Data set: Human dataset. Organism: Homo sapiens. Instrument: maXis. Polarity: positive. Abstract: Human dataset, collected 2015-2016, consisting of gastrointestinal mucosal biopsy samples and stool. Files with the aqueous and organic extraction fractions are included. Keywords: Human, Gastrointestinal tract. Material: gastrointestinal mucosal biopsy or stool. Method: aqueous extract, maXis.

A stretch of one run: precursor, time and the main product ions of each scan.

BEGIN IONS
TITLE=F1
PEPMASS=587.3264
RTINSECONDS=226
585.2866 100
136.0760 62
110.0708 57
129.1046 44
201.1255 43
215.1381 41
187.1395 41
243.1268 37
184.0934 35
543.2988 34
242.1458 34
194.1180 33
166.0826 33
236.1277 32
349.1830 32
568.2860 31
195.1200 31
182.0818 31
321.1295 31
249.1165 30
217.1076 29
240.1163 29
376.1411 29
558.0178 29
217.0836 28
313.1107 28
167.0837 28
327.1274 28
281.1549 27
387.1600 27
356.1595 27
432.7050 27
202.0882 26
226.0824 26
342.2001 26
183.1126 26
END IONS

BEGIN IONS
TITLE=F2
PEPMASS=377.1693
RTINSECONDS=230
346.1505 100
332.1965 78
345.1426 70
377.1699 68
285.1232 55
187.1454 48
120.0808 43
135.0447 43
286.1895 41
180.1012 41
287.1386 38
213.1031 36
286.1294 31
329.1152 29
272.1120 27
146.0906 25
226.1067 24
152.0722 24
227.1146 23
375.1961 22
347.1254 22
214.1082 21
347.1546 20
299.1353 19
317.1467 18
333.1957 18
216.1192 17
314.1812 17
334.2175 17
164.0698 17
229.0902 16
273.1229 16
298.1608 16
362.1490 15
221.1270 15
360.1888 15
END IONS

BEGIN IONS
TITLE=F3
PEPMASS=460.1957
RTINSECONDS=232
460.1987 100
306.1334 49
180.0999 48
311.0923 28
353.0993 28
201.1208 25
137.0596 23
120.0819 22
324.1436 21
206.0828 21
229.1539 19
182.0782 18
228.1325 17
415.2968 16
458.1919 16
129.1006 16
136.0763 16
352.1865 15
187.1086 14
211.1067 14
218.1510 14
152.0737 13
183.1144 13
263.1313 13
233.0954 13
224.0925 13
273.1154 13
164.0700 13
458.2482 13
138.0943 13
126.0887 12
297.1553 12
441.1741 12
207.0868 12
192.0646 12
170.0842 12
END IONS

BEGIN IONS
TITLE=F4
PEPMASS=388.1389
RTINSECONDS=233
250.0693 100
386.1895 48
120.0805 34
250.1088 33
133.0635 30
180.1005 30
194.0485 28
291.1310 28
182.0477 28
105.0684 21
276.1291 20
290.1406 19
244.1021 18
193.0975 15
177.1033 15
267.1075 15
218.0857 14
272.1270 14
136.0773 14
181.0916 13
157.1344 13
251.1111 13
175.1152 13
273.1223 13
268.1151 12
176.0685 12
190.0866 12
222.0771 12
197.1266 12
251.0752 11
180.0732 11
286.1139 11
324.1273 11
285.1482 11
344.2055 11
297.1233 11
END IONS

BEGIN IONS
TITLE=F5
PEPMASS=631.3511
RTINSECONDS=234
629.3107 100
297.1526 46
201.1226 29
287.1694 25
180.1025 24
129.1011 24
400.2542 20
428.2510 19
315.1684 19
240.1366 17
202.0818 16
136.0766 16
382.2457 16
187.1406 15
383.2327 15
133.0856 14
513.3372 14
258.1496 14
410.2378 13
172.0709 13
228.1300 13
243.1351 13
296.1923 13
316.1450 13
159.0904 13
199.1784 13
378.1649 12
225.1183 12
298.1541 12
392.1464 12
213.1446 12
239.1755 12
628.2708 11
373.1900 11
288.1221 11
566.2148 11
END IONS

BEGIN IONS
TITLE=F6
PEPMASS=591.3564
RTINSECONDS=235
133.0873 100
177.1130 53
136.0753 45
180.1012 44
589.2660 33
232.1015 30
133.0629 28
472.2628 27
301.1536 22
287.1408 22
408.1396 20
166.0912 20
187.1061 20
258.1385 20
354.1524 20
131.0696 20
265.1258 20
304.1490 19
431.2123 19
197.1259 19
574.2772 19
210.1142 19
218.0843 18
254.1384 18
282.1370 18
356.0992 18
532.2184 18
411.2456 18
300.1280 18
576.2375 18
228.1093 17
413.2153 17
129.1017 17
189.0804 17
287.1312 17
246.0884 17
END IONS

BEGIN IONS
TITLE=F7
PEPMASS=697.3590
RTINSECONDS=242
697.3601 100
156.0764 3
695.2768 2
201.0923 2
678.2651 2
429.2260 2
177.0560 2
120.0826 2
298.1335 2
345.1546 2
187.1075 2
365.1291 2
148.0642 2
322.1409 2
390.2252 2
407.1289 2
309.1852 1
512.2812 1
165.1030 1
316.1416 1
394.1955 1
575.1591 1
133.0867 1
286.1458 1
407.1806 1
130.0894 1
391.2071 1
180.1015 1
201.1208 1
243.1124 1
414.2151 1
246.1303 1
313.1458 1
626.3040 1
695.2161 1
315.1311 1
END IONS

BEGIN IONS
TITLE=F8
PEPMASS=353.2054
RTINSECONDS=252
196.0967 100
180.0656 12
197.0997 11
136.0762 9
END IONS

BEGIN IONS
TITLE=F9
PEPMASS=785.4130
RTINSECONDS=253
785.4131 100
164.0707 2
180.1031 2
783.2818 1
602.2804 1
363.1524 1
448.1804 1
689.3795 1
305.1421 1
331.1689 1
236.0801 1
313.1376 1
305.1935 1
229.1545 1
366.1973 1
247.1139 1
782.2645 1
765.4455 1
306.1530 1
725.1975 1
299.1308 1
482.2828 1
717.7735 1
485.1780 1
276.0811 1
280.1231 1
258.1041 1
373.1697 1
624.8526 1
623.8133 1
187.1056 1
574.2117 1
182.0810 1
238.0802 1
269.1188 1
469.1911 1
END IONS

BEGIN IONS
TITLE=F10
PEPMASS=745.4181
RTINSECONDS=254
745.4184 100
387.0734 4
415.1615 3
557.1649 3
369.0648 2
133.0850 1
742.3844 1
227.0593 1
120.0839 1
245.0699 1
743.3987 1
741.3809 1
316.1117 1
742.2892 1
558.1666 1
743.3066 1
388.0763 1
130.0878 1
567.1627 1
441.1818 1
492.1599 1
245.1212 1
180.1016 1
215.1390 1
129.1028 1
159.0898 1
370.0625 1
377.1737 1
414.1819 1
743.8973 1
416.1591 1
472.2013 1
263.0833 1
270.1490 1
288.1256 1
END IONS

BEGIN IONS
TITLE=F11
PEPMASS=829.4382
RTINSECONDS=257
829.4396 100
211.0937 1
133.0842 1
180.1029 1
305.1829 1
808.4507 1
827.4633 1
325.1775 1
518.2631 1
177.1128 1
175.0992 1
826.5261 1
644.0083 1
827.3594 1
298.1471 1
738.3029 1
425.1248 1
826.3086 1
258.0950 1
463.2220 1
287.0927 1
191.0810 1
294.1628 1
826.4900 1
199.0922 1
430.1553 1
134.0908 1
213.0961 1
368.2059 1
809.4671 1
335.1958 1
137.0592 1
309.1894 1
386.1670 1
411.1590 1
315.1355 1
END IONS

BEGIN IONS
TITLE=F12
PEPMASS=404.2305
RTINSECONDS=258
180.1022 100
206.1138 63
286.1387 63
124.0778 62
388.2147 57
356.1697 55
287.1439 54
133.0636 53
289.1273 53
130.0671 52
143.0818 52
132.1008 51
258.1081 50
144.0793 50
159.0792 49
101.0594 47
219.0674 47
120.0797 47
166.0846 46
214.1051 45
132.0820 45
150.0936 44
100.0535 43
248.1594 43
137.0572 42
176.1106 42
212.1129 42
208.0976 42
229.0917 42
256.1046 42
241.1025 41
178.1181 40
189.0742 40
228.0994 40
271.1562 39
359.1576 39
END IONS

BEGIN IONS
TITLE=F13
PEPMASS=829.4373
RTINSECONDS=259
829.4391 100
157.1314 3
187.1081 3
180.1028 3
211.0938 3
156.0781 3
827.2471 3
201.0819 2
279.1404 2
173.0903 2
133.0916 2
348.1732 2
120.0812 2
314.1579 2
827.3387 2
490.2125 2
298.1262 2
309.1714 2
513.1410 2
334.1600 2
411.2538 2
299.1383 2
306.0932 2
260.1004 2
315.1702 2
357.1868 2
826.4337 2
301.1582 2
423.1579 2
541.2385 2
129.1029 2
323.1064 2
616.2332 2
343.2000 2
501.2338 2
517.3198 2
END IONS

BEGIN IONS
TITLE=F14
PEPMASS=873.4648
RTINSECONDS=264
873.4654 100
164.0679 8
182.0817 6
180.1010 5
215.1393 4
314.1581 4
136.0702 4
276.1129 4
305.1810 4
126.0934 4
181.0496 4
199.1368 4
286.1316 4
653.3527 3
173.0872 3
133.0863 3
373.1285 3
588.1921 3
120.0851 3
343.1649 3
439.1853 3
247.1026 3
242.1207 3
243.0987 3
327.1777 3
538.2705 3
361.1739 3
372.2162 3
646.2741 3
263.1402 3
511.1592 3
542.2797 3
379.1596 3
515.1894 3
714.2532 3
502.1843 3
END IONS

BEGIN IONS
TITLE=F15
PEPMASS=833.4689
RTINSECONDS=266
833.4706 100
830.4432 5
831.4415 4
829.4346 3
182.0804 3
339.1861 3
180.1011 2
501.2635 2
164.0726 2
304.1730 2
159.0900 2
305.1854 2
492.2360 2
181.0538 2
475.2590 2
136.0759 2
674.3101 2
335.1964 2
625.1859 2
120.0819 2
439.1728 2
430.1546 2
831.2968 2
133.0864 1
308.1197 1
343.1661 1
666.2682 1
658.6847 1
657.8677 1
814.3463 1
408.1548 1
187.1347 1
502.2686 1
166.0821 1
279.1711 1
699.3644 1
END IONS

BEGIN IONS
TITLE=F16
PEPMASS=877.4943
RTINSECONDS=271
877.4982 100
305.1854 10
874.4669 7
180.1013 7
873.4628 7
875.4579 4
126.0552 4
443.2390 3
698.2804 3
156.0738 3
261.0932 3
541.2448 3
147.0731 3
247.1072 3
437.1529 3
129.1031 3
557.1481 3
312.1380 3
203.1014 3
168.0649 3
484.2426 3
276.1091 3
255.1333 3
571.2594 2
206.0759 2
599.1990 2
253.1160 2
393.0980 2
399.0904 2
563.1902 2
856.2474 2
158.0849 2
229.1530 2
302.0934 2
379.1273 2
496.2659 2
END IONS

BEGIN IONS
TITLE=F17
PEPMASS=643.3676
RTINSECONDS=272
305.1851 100
180.1018 53
166.0867 22
306.1877 17
245.1642 13
181.1053 7
138.0916 6
168.1010 6
END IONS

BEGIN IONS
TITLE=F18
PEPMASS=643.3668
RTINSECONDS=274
305.1852 100
180.1016 53
166.0857 24
306.1885 18
245.1635 14
168.1020 13
181.1040 7
138.0913 7
END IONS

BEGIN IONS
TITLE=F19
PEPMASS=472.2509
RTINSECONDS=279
347.1694 100
472.2440 43
345.1808 35
180.1008 30
348.1698 26
210.1114 20
201.1200 14
182.0890 12
301.1653 11
470.2542 9
346.1785 9
368.1890 9
136.0747 8
426.2338 8
156.0779 8
171.0778 8
330.1574 8
283.1013 8
279.1743 8
294.1596 8
120.0834 8
312.1849 7
133.0878 7
151.0927 7
337.1780 7
469.2384 7
454.1960 7
216.0967 7
325.1709 6
227.1325 6
151.0363 6
261.1198 6
304.1317 6
222.1019 6
244.1189 6
305.1382 6
END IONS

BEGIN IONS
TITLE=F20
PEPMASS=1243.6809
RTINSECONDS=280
1243.6884 100
305.1797 7
168.1019 7
180.1019 6
1000.3371 4
177.1143 4
276.1064 4
895.4946 4
464.2635 4
829.8051 4
126.0551 4
291.1786 4
696.2360 4
921.7880 4
752.3712 4
626.2804 3
758.3260 3
333.1698 3
578.2932 3
393.1874 3
401.2074 3
455.2194 3
841.2849 3
133.0870 3
628.6786 3
306.1855 3
376.2024 3
390.2136 3
651.2328 3
914.4070 3
453.2108 3
652.2998 3
654.7725 3
274.1115 3
615.2762 3
1241.7034 3
END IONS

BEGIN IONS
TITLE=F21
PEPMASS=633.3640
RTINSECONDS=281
343.1635 100
344.1686 26
133.0848 18
180.1013 16
305.1834 10
630.8272 9
177.1140 8
630.3344 7
511.2315 7
479.1790 6
510.2213 5
345.1758 5
289.1501 5
155.0722 4
261.1365 4
467.2355 4
END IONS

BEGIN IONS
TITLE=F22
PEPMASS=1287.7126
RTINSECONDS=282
1287.7128 100
419.2262 5
177.1102 4
303.1638 4
287.1460 3
1283.7543 3
327.1289 3
442.1338 3
590.3201 2
1266.7095 2
595.3173 2
375.1982 2
133.0855 2
200.0685 2
305.1819 2
593.2286 2
332.1751 2
434.2213 2
513.1939 2
485.2304 2
780.7892 2
441.2532 2
147.0396 2
176.1010 2
843.8007 2
1024.1130 2
1120.3466 2
213.1214 2
829.3926 2
981.2872 2
180.1014 2
793.4246 2
863.7698 2
376.1859 2
510.1671 2
457.2789 2
END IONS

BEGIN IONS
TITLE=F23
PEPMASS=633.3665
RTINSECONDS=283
344.1722 100
343.1642 67
469.2568 35
512.2341 22
180.1017 7
133.0863 6
END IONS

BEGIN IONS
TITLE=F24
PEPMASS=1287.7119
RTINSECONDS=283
1287.7100 100
637.3303 4
180.1029 4
357.2005 4
293.0580 4
151.0867 4
1275.1589 3
243.1206 3
507.2749 3
114.1003 3
419.2330 3
440.1010 3
133.0891 3
221.0945 3
418.2023 3
439.1648 3
807.2498 3
400.1838 3
548.1904 3
199.1007 3
557.2883 3
877.9697 3
1153.4441 3
480.2055 3
299.1573 3
375.2070 3
1136.3582 3
665.2080 3
303.0631 3
429.2348 3
633.3283 3
625.2761 3
593.2344 3
863.3383 3
867.2420 3
304.1730 2
END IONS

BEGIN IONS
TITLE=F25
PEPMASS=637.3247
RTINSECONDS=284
344.1743 100
343.1659 62
637.3239 44
345.1761 38
469.2571 28
512.2386 21
470.2596 8
513.2412 5
346.1788 4
END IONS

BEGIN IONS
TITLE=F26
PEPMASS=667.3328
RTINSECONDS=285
467.2368 100
466.2317 100
635.3049 56
468.2449 38
636.3075 32
510.2224 20
133.0844 19
438.2007 17
180.1005 16
437.2419 14
344.1675 13
373.1725 13
499.2663 12
525.2802 11
343.1598 11
114.1034 9
177.1133 9
469.2465 9
301.1553 8
667.3234 8
439.1985 8
374.1780 7
667.3328 7
481.2598 7
394.2094 7
393.2126 7
452.2153 7
482.2637 7
305.1625 7
622.0248 7
168.0995 6
511.2252 6
665.3195 6
593.3392 6
269.1190 6
306.1610 6
END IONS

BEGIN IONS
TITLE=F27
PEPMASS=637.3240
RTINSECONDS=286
344.1738 100
637.3231 46
343.1656 42
345.1761 23
469.2568 19
512.2382 13
470.2603 6
513.2414 4
END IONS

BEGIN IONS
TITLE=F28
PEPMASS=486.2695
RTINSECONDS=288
361.1865 100
486.2699 25
362.1884 23
343.1744 10
359.1940 5
182.0914 5
345.1422 4
END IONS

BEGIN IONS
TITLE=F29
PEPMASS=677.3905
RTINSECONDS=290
133.0866 100
177.1122 66
180.1003 56
675.3360 46
674.3558 36
243.1291 34
305.1801 31
168.1022 27
120.0797 25
490.1964 24
113.0621 23
199.0903 22
111.0435 20
416.2163 20
166.0882 20
321.1445 19
182.0785 19
155.0696 19
214.0850 18
534.2584 18
319.1657 17
674.8541 17
156.0790 17
674.3135 17
482.2144 17
137.0594 16
675.2718 16
338.1322 16
446.1523 16
189.1264 16
264.1215 16
391.1862 16
436.2114 15
315.1391 15
532.2856 15
159.0891 15
END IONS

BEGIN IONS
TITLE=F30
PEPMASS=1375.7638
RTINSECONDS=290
1375.7677 100
305.1819 7
180.1050 6
132.0688 5
133.0847 5
229.1246 4
490.2067 4
263.1424 4
257.1399 4
441.2246 4
331.1755 4
608.3005 4
745.2777 3
194.1192 3
215.1386 3
575.2773 3
980.3085 3
1115.0588 3
131.0679 3
287.1477 3
342.1107 3
552.1159 3
718.3951 3
186.0922 3
593.2178 3
648.1337 3
1363.9669 3
903.4002 3
722.8098 3
795.3259 3
575.2231 3
722.2631 3
984.3068 3
1181.2333 3
228.1333 3
379.1517 3
END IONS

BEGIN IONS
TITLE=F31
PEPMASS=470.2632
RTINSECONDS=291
345.1803 100
470.2635 37
346.1831 19
166.0861 16
180.1018 15
344.1713 14
126.0915 9
285.1598 9
110.0723 6
178.0848 5
272.1495 4
347.1826 4
END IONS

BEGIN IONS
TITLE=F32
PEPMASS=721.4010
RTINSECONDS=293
133.0863 100
177.1128 63
718.3787 62
321.1808 53
168.1006 45
180.1028 36
719.3871 32
293.1910 24
305.1801 22
718.8750 22
187.1037 21
331.1690 21
481.2596 20
275.1723 20
437.2315 18
201.1246 18
111.0432 18
134.0912 18
199.0950 18
196.0956 17
373.1714 17
137.0587 17
221.1366 16
401.1483 16
593.3324 16
256.1301 16
219.1203 16
356.1191 16
303.1703 15
287.1457 14
418.1933 14
380.1746 14
283.1729 14
181.0517 14
182.0779 14
402.1750 13
END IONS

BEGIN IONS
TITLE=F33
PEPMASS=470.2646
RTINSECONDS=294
345.1813 100
470.2647 50
346.1834 19
166.0868 9
344.1717 5
285.1587 5
180.1019 4
END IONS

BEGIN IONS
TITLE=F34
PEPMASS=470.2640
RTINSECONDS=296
345.1796 100
470.2631 52
346.1824 26
166.0860 11
180.1010 10
344.1712 6
285.1578 6
126.0918 5
END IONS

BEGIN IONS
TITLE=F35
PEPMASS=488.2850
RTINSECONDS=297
196.1079 100
178.0975 27
345.1434 22
488.2849 21
474.3564 15
180.1015 14
197.1091 11
361.1848 6
346.1448 6
184.1078 5
110.0716 5
273.1263 5
168.1015 5
END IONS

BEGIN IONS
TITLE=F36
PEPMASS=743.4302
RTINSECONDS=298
133.0857 100
177.1109 38
740.3882 27
180.1008 19
126.0898 17
137.0609 16
741.3846 15
168.1020 15
287.1491 15
303.1640 15
593.3259 14
741.3644 14
740.8987 13
375.2022 12
269.1419 12
420.1755 12
726.2833 12
111.0455 12
525.2902 11
301.1030 11
468.2488 11
155.0690 11
289.1513 11
700.3840 11
630.2914 10
213.1313 10
178.1146 10
199.0981 10
245.1245 10
318.1616 10
399.2155 10
196.1179 10
239.1436 10
258.1244 10
212.0883 10
393.2063 10
END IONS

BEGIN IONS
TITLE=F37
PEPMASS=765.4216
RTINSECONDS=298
765.4166 100
133.0872 25
762.4000 24
763.4103 18
762.9064 18
177.1118 12
525.2950 11
180.1011 10
763.9072 9
331.1674 9
305.1841 9
349.1764 9
293.1814 8
283.1731 8
375.1990 8
446.1871 8
327.2047 8
228.1349 8
164.0759 7
134.0891 6
239.1087 6
345.1395 6
321.1812 6
229.1545 6
616.3147 6
481.2570 6
751.3915 6
143.1142 6
473.1521 6
551.3150 6
569.2999 6
763.2510 6
155.0683 6
393.2065 5
233.0972 5
282.1194 5
END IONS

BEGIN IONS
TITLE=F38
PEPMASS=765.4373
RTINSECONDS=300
133.0860 100
177.1119 30
180.1019 29
762.4048 21
763.4026 19
762.9015 18
219.1187 17
331.1712 17
525.2866 16
489.2171 15
305.1856 14
129.1057 13
287.1445 13
111.0453 13
327.1953 12
113.0594 12
181.0841 12
763.9136 12
343.1622 11
620.3191 11
221.1387 11
243.1230 11
261.1321 11
137.0553 11
417.1998 11
283.1743 10
732.3500 10
460.2010 10
199.0950 10
637.2998 10
763.3008 9
762.3001 9
462.1530 9
202.1062 9
276.1617 9
344.1662 9
END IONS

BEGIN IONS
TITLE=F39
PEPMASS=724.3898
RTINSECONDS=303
724.3897 100
599.3071 69
474.2229 29
600.3109 21
475.2236 8
601.3140 5
307.1272 4
180.1024 3
END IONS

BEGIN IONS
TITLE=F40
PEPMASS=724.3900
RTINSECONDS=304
724.3901 100
599.3067 66
474.2223 27
600.3092 23
475.2270 8
601.3076 4
307.1283 4
180.1007 3
END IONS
